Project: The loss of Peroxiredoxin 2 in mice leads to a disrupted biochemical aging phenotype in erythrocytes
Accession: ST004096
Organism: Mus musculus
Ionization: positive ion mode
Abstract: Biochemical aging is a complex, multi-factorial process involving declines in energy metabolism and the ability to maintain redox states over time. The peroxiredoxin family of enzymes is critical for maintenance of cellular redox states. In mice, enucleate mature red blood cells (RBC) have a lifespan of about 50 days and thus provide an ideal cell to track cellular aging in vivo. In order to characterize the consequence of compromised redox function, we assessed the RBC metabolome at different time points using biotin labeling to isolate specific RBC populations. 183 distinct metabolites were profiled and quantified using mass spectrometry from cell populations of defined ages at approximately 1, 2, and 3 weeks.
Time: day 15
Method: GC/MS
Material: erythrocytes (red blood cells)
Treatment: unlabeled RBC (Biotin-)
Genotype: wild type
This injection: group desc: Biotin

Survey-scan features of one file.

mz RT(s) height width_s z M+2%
99.2 210 1.3e6 2 - -
98.2 210 3.7e5 2 - -
173.3 210 1.3e6 2 - -
112.1 210 5.5e5 1 - -
56.1 211 1.5e7 1 1 -
71.1 211 7.1e6 1 - -
113.1 211 4.9e6 1 - -
70.1 211 2.7e6 1 - -
55.1 211 8.1e5 1 - -
54.1 211 6.9e5 1 - -
68.1 211 3.3e5 1 - -
85.1 211 3.2e5 3 - -
163.0 212 1.3e6 1 1 17
171.1 212 3.7e6 2 - -
172.1 212 8.9e5 2 - -
78.1 212 4.8e5 1 - -
170.2 212 3.1e5 2 - -
169.7 212 2.9e5 1 - -
72.0 213 3.7e6 1 - -
73.0 213 9.8e7 1 1 3
144.1 213 8.1e7 1 1 4
158.1 213 2.9e7 1 1 4
59.1 213 1.2e7 1 1 3
102.1 213 6.0e6 1 1 3
143.0 213 4.6e6 1 - -
70.1 213 4.4e6 1 - -
100.1 213 4.3e6 1 - -
142.2 213 3.1e6 1 - -
58.1 213 2.4e6 1 - -
57.1 213 2.4e6 1 - -
86.1 213 2.3e6 1 - -
56.1 213 2.3e6 1 - -
98.1 213 2.2e6 1 - -
114.1 213 1.8e6 1 - -
71.2 213 1.8e6 1 - -
55.1 213 1.5e6 1 - -
84.1 213 1.3e6 1 - -
101.2 213 1.3e6 1 - -
141.5 213 9.0e5 2 - -
128.1 213 8.0e5 1 - -
69.3 213 8.0e5 1 - -
173.2 213 7.6e5 2 - -
99.1 213 7.2e5 1 - -
116.1 213 6.9e5 1 1 -
87.1 213 5.7e5 1 - -
130.1 213 5.6e5 1 - -
85.1 213 5.3e5 1 - -
54.1 213 4.7e5 1 - -
68.1 213 3.5e5 1 - -
129.2 213 3.0e5 1 - -
157.1 213 1.6e6 2 - -
156.2 213 1.2e6 1 - -
64.6 213 9.3e5 1 - -
141.2 213 7.0e5 1 - -
115.1 213 5.5e5 1 - -
140.2 213 3.5e5 1 - -
72.1 219 5.8e6 1 - -
87.1 219 3.8e6 2 1 -
58.1 219 3.1e6 1 - -
71.2 219 6.9e5 2 - -
55.1 219 4.1e5 2 - -
74.1 219 1.0e6 2 - -
56.1 219 3.2e5 2 - -
86.3 220 4.1e5 2 - -
129.2 220 5.2e5 2 - -
73.0 220 8.2e6 2 - -
130.1 220 6.0e6 1 1 4
158.2 220 1.3e6 1 1 5
59.1 220 7.8e5 1 - -
116.2 220 4.0e5 1 - -
281.1 221 2.4e6 1 - -
282.2 221 8.5e5 1 - -
283.1 221 4.2e5 1 1 7
188.2 222 3.4e5 13 - -
73.0 223 1.0e7 1 1 -
221.1 223 9.8e6 1 1 13
220.3 223 1.5e6 1 - -
72.3 223 1.4e6 1 - -
263.2 223 1.2e6 1 1 -
205.1 223 9.2e5 1 - -
175.1 223 5.0e5 1 - -
191.1 223 4.7e5 1 - -
262.1 223 4.4e5 1 - -
189.2 223 4.3e5 1 - -
131.1 223 3.8e5 1 - -
206.2 223 2.9e5 1 - -
133.0 223 7.6e5 1 1 8
219.6 223 3.6e5 1 - -
59.1 223 3.1e5 1 - -
69.1 232 4.1e5 2 - -
183.2 232 4.1e5 1 1 -
58.1 233 5.2e6 1 1 -
72.1 233 1.6e6 2 - -
86.1 233 1.1e6 1 1 2
56.1 233 6.3e5 1 - -
57.2 233 5.5e5 1 - -
126.0 233 4.2e5 1 - -
115.1 233 1.3e6 1 1 -
100.1 233 4.1e5 1 - -
281.2 234 3.7e5 2 - -
105.1 234 3.3e5 2 - -
129.1 237 3.4e5 1 1 -
75.0 237 7.9e5 2 - -
147.1 245 1.1e7 1 1 9
72.1 245 2.7e6 1 - -
262.2 245 2.5e6 1 1 12
174.1 245 2.3e6 1 1 11
151.1 245 2.1e6 1 1 10
100.0 245 1.4e6 1 1 7
146.1 245 1.4e6 1 - -
266.2 245 9.8e5 1 1 22
221.1 245 7.5e5 1 1 25
158.0 245 4.7e5 2 1 -
133.1 245 4.5e5 1 1 -
132.1 245 3.1e5 1 - -
135.0 245 3.1e5 2 1 -
117.1 245 2.9e5 1 - -
115.0 245 2.9e5 1 - -
76.1 245 2.8e5 2 - -
73.0 245 1.5e7 1 1 5
77.0 245 2.2e6 1 1 3
131.0 245 9.4e5 1 - -
59.1 245 4.5e5 1 1 15
168.1 245 4.4e5 1 1 16
150.1 245 3.6e5 1 - -
173.2 245 3.3e5 1 - -
261.3 245 2.9e5 1 - -
145.5 245 3.7e5 2 - -
207.1 249 1.2e6 2 1 14
86.2 253 9.4e5 1 1 2
72.4 255 6.1e5 4 - -
174.1 260 1.9e6 1 1 5
130.1 260 1.7e6 1 - -
100.2 260 2.9e5 1 - -
116.0 261 9.6e5 2 - -
146.2 261 4.8e5 2 - -
73.0 262 2.5e7 1 1 11
147.1 262 2.0e7 1 1 7
117.0 262 1.4e7 1 1 5
191.1 262 3.2e6 1 - -
190.2 262 2.4e6 1 - -
72.0 262 2.0e6 2 - -
66.1 262 1.7e6 1 - -
133.0 262 1.3e6 1 1 11
59.1 262 1.2e6 1 1 21
131.0 262 1.0e6 1 - -
192.1 262 9.3e5 1 - -
88.1 262 8.8e5 1 1 2
219.1 262 7.2e5 1 1 12
58.1 262 5.1e5 1 - -
145.0 262 4.3e5 1 - -
87.1 262 3.9e5 1 - -
115.2 262 3.8e5 1 - -
55.1 262 3.8e5 1 - -
193.2 262 3.6e5 1 1 6
66.9 262 3.3e5 1 - -
189.2 262 3.2e5 1 - -
145.8 262 1.1e6 2 - -
221.1 265 5.4e5 1 1 16
76.5 268 3.9e5 1 - -
73.0 268 4.1e6 1 1 -
103.1 268 4.4e5 1 - -
72.0 268 3.1e5 1 - -
188.2 268 2.9e5 3 - -
192.2 268 4.1e5 2 - -
225.1 268 2.9e5 2 1 11
75.0 270 7.3e5 2 - -
160.1 270 3.1e5 1 - -
147.1 276 1.8e6 1 1 8
72.2 276 4.6e5 2 - -
143.1 282 2.8e6 1 1 6
75.0 282 1.2e6 1 - -
188.2 282 6.0e5 1 1 -
70.1 282 5.2e5 1 - -
59.1 282 3.3e5 1 - -
203.1 282 3.2e5 1 - -
101.1 282 3.1e5 1 - -
85.1 284 6.6e6 1 - -
198.1 284 6.2e6 1 1 5
130.1 284 1.1e6 1 1 11
71.1 284 1.0e6 1 - -
170.0 284 8.2e5 1 - -
55.1 284 5.7e5 1 - -
113.1 284 3.8e5 1 - -
143.0 284 3.4e5 1 1 -
86.1 284 4.9e7 1 1 -
73.0 284 2.1e7 1 1 7
76.9 284 6.6e6 1 1 5
58.1 284 4.1e6 1 - -
56.1 284 3.6e6 1 - -
72.1 284 3.5e6 1 - -
57.1 284 2.5e6 1 - -
70.1 284 2.4e6 1 - -
120.0 284 1.4e6 1 - -
127.1 284 1.4e6 1 1 10
69.0 284 9.3e5 1 - -
84.1 284 9.2e5 1 - -
76.1 284 7.3e5 1 - -
59.1 284 6.2e5 1 - -
255.2 284 6.1e5 1 1 5
